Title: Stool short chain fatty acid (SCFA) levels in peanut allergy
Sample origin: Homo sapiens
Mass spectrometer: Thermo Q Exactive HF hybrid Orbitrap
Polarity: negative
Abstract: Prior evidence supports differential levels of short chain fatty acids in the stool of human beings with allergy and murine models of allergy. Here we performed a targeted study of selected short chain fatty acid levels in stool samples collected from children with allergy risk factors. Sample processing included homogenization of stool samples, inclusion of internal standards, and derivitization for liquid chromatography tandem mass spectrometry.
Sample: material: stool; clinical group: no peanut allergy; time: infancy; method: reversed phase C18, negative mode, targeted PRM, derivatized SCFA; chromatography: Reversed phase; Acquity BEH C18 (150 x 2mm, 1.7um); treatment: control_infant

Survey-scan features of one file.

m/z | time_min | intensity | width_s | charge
443.0274 | 4.81 | 1.2e4 | 4 | -
168.9471 | 4.81 | 9.0e3 | 7 | -
396.0723 | 4.81 | 8.8e3 | 4 | -
311.8521 | 4.81 | 6.5e3 | 4 | -
391.8883 | 4.81 | 6.5e3 | 4 | -
334.0814 | 4.82 | 2.6e4 | 4 | -
336.0785 | 4.82 | 9.9e3 | 2 | -
287.9161 | 4.82 | 8.2e3 | 3 | -
396.0815 | 4.82 | 8.5e3 | 3 | -
222.9834 | 4.82 | 7.4e3 | 10 | -
229.9370 | 4.82 | 7.1e3 | 4 | -
177.8441 | 4.82 | 6.4e3 | 1 | -
288.9535 | 4.82 | 5.6e3 | 3 | -
266.8729 | 4.82 | 5.5e3 | 2 | -
332.9324 | 4.83 | 6.1e3 | 4 | -
202.9604 | 4.84 | 7.0e3 | 2 | -
165.9299 | 4.84 | 5.8e3 | 4 | -
180.9119 | 4.84 | 8.0e3 | 26 | -
226.9001 | 4.84 | 7.8e3 | 7 | -
160.9131 | 4.84 | 6.8e3 | 5 | -
152.0344 | 4.84 | 6.2e3 | 7 | -
182.9210 | 4.84 | 1.4e4 | 9 | -
180.9296 | 4.84 | 1.0e4 | 5 | -
348.8594 | 4.84 | 6.5e3 | 2 | -
214.0329 | 4.84 | 6.4e3 | 3 | -
255.9509 | 4.84 | 6.4e3 | 6 | -
192.8898 | 4.84 | 5.9e3 | 4 | -
366.8879 | 4.84 | 5.6e3 | 2 | -
221.8422 | 4.85 | 5.5e3 | 3 | -
214.9701 | 4.85 | 5.4e3 | 3 | -
342.9477 | 4.85 | 1.2e4 | 37 | -
309.0843 | 4.85 | 9.5e3 | 3 | -
389.8919 | 4.85 | 7.5e3 | 16 | -
223.9179 | 4.85 | 5.6e3 | 3 | -
384.8940 | 4.86 | 6.3e3 | 4 | -
174.9141 | 4.86 | 1.5e4 | 4 | -
235.8613 | 4.86 | 1.4e4 | 4 | -
190.0140 | 4.86 | 1.3e4 | 3 | -
163.0392 | 4.86 | 7.7e3 | 44 | -
177.8441 | 4.86 | 7.5e3 | 6 | -
158.0143 | 4.86 | 6.9e3 | 2 | -
162.9816 | 4.86 | 5.7e3 | 4 | -
250.9156 | 4.87 | 8.8e3 | 4 | -
207.8774 | 4.87 | 7.2e3 | 3 | -
162.9116 | 4.87 | 7.1e3 | 6 | -
245.1029 | 4.87 | 6.8e3 | 3 | -
200.9190 | 4.87 | 6.4e3 | 8 | -
169.9445 | 4.87 | 5.5e3 | 3 | -
298.8875 | 4.87 | 6.2e3 | 5 | -
388.8744 | 4.87 | 5.8e3 | 3 | -
244.8880 | 4.87 | 1.2e4 | 50 | -
180.8122 | 4.87 | 8.0e3 | 7 | -
231.8536 | 4.87 | 7.0e3 | 11 | -
277.9065 | 4.87 | 6.1e3 | 3 | -
256.9207 | 4.87 | 6.0e3 | 5 | -
390.9019 | 4.87 | 5.3e3 | 3 | -
242.8997 | 4.88 | 6.7e3 | 4 | -
222.9834 | 4.88 | 6.6e3 | 4 | -
243.9560 | 4.88 | 6.5e3 | 7 | -
345.9020 | 4.88 | 6.5e3 | 6 | -
198.8849 | 4.88 | 8.8e3 | 6 | -
193.9317 | 4.88 | 7.0e3 | 4 | -
220.9236 | 4.88 | 6.7e3 | 3 | -
244.8977 | 4.88 | 6.7e3 | 5 | -
341.9058 | 4.88 | 6.2e3 | 4 | -
355.8937 | 4.88 | 6.1e3 | 5 | -
276.9224 | 4.88 | 5.5e3 | 4 | -
216.8889 | 4.89 | 7.9e3 | 9 | -
367.9068 | 4.89 | 6.7e3 | 15 | -
192.8898 | 4.89 | 6.3e3 | 2 | -
369.9220 | 4.89 | 6.0e3 | 6 | -
159.8592 | 4.89 | 5.3e3 | 3 | -
400.9096 | 4.89 | 1.1e4 | 10 | -
207.9840 | 4.89 | 7.7e3 | 6 | -
168.9194 | 4.89 | 7.5e3 | 8 | -
292.8705 | 4.89 | 7.3e3 | 52 | -
317.8923 | 4.89 | 6.3e3 | 5 | -
373.9055 | 4.89 | 6.2e3 | 4 | -
394.0564 | 4.90 | 2.0e4 | 5 | -
239.8965 | 4.90 | 7.5e3 | 12 | -
175.0604 | 4.90 | 5.8e3 | 4 | -
198.8943 | 4.90 | 7.2e3 | 7 | -
201.9056 | 4.90 | 7.1e3 | 21 | -
384.8848 | 4.90 | 6.7e3 | 5 | -
229.9370 | 4.90 | 6.3e3 | 9 | -
283.9294 | 4.90 | 5.7e3 | 2 | -
171.8312 | 4.91 | 1.1e4 | 5 | -
172.9290 | 4.91 | 8.0e3 | 7 | -
356.9242 | 4.91 | 7.8e3 | 9 | -
208.9828 | 4.91 | 7.8e3 | 19 | -
172.8295 | 4.91 | 7.3e3 | 5 | -
259.9095 | 4.91 | 7.0e3 | 9 | -
231.8711 | 4.91 | 5.8e3 | 6 | -
168.9479 | 4.92 | 1.0e4 | 9 | -
222.8857 | 4.92 | 1.0e4 | 87 | -
176.9000 | 4.92 | 6.2e3 | 1 | -
234.9341 | 4.92 | 6.0e3 | 5 | -
252.8836 | 4.92 | 5.7e3 | 3 | -
264.9286 | 4.92 | 1.0e4 | 71 | -
160.9143 | 4.92 | 1.0e4 | 5 | -
